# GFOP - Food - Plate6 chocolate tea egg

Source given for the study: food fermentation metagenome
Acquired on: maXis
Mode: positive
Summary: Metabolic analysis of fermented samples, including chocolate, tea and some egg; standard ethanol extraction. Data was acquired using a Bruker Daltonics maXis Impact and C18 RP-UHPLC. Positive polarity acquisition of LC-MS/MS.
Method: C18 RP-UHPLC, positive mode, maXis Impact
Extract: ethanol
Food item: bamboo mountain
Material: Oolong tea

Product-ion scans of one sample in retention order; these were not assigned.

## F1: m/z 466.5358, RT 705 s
m/z:
466.5345
relative abundance:
100.0

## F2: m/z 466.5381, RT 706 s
m/z:
135.0023; 466.5356
relative abundance:
4.7; 100.0

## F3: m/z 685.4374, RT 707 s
m/z:
683.4465; 685.4366
relative abundance:
1.2; 100.0

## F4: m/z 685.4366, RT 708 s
m/z:
665.4615; 685.4367
relative abundance:
0.5; 100.0

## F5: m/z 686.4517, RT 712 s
m/z:
394.2463; 670.7745; 684.4570; 686.4488
relative abundance:
3.9; 4.8; 4.8; 100.0

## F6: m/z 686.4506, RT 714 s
m/z:
417.2478; 452.2869; 670.7991; 671.1160; 683.4266; 686.4487
relative abundance:
4.1; 5.4; 4.9; 4.4; 6.5; 100.0

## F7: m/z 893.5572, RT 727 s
m/z:
538.2286; 539.1423; 539.2430; 540.2459; 541.2490; 542.2248; 583.2322; 584.2408; 614.2545; 615.2576; 616.2608; 617.2625; 893.5554
relative abundance:
1.6; 1.6; 100.0; 38.7; 9.4; 1.5; 3.7; 1.8; 3.4; 30.3; 13.0; 3.9; 42.9

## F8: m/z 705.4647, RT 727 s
m/z:
475.2962; 510.3234; 649.4120; 690.1263; 690.4648; 690.8154; 705.4678
relative abundance:
9.2; 7.3; 6.7; 8.4; 11.4; 6.2; 100.0

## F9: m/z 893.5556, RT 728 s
m/z:
539.1324; 539.2419; 540.2457; 541.2451; 571.2691; 583.2323; 584.2361; 614.2508; 615.2582; 616.2614; 617.2629; 893.5566
relative abundance:
1.2; 100.0; 34.7; 6.3; 1.0; 3.1; 1.3; 4.4; 27.9; 11.4; 1.9; 36.0

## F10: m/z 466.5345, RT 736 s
m/z:
135.0048; 466.5345
relative abundance:
4.1; 100.0

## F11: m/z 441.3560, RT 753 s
m/z:
135.0006; 438.5013; 439.5032; 441.3535
relative abundance:
2.4; 22.6; 11.5; 100.0

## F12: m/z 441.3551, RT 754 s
m/z:
135.0050; 203.0500; 438.5054; 439.5121; 441.3565
relative abundance:
2.8; 1.9; 20.4; 12.1; 100.0

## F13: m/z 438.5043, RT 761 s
m/z:
135.0031; 438.5045
relative abundance:
10.8; 100.0

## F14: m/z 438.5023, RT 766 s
m/z:
135.0037; 438.5044
relative abundance:
8.2; 100.0

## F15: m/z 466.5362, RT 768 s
m/z:
158.9671; 466.5355
relative abundance:
3.2; 100.0

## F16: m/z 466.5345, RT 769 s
m/z:
135.0056; 466.5357
relative abundance:
4.2; 100.0

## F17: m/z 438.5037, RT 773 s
m/z:
135.0056; 203.0516; 438.5042
relative abundance:
7.6; 4.5; 100.0

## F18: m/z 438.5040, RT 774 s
m/z:
135.0030; 438.5037
relative abundance:
9.7; 100.0

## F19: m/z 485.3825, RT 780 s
m/z:
485.3819
relative abundance:
100.0
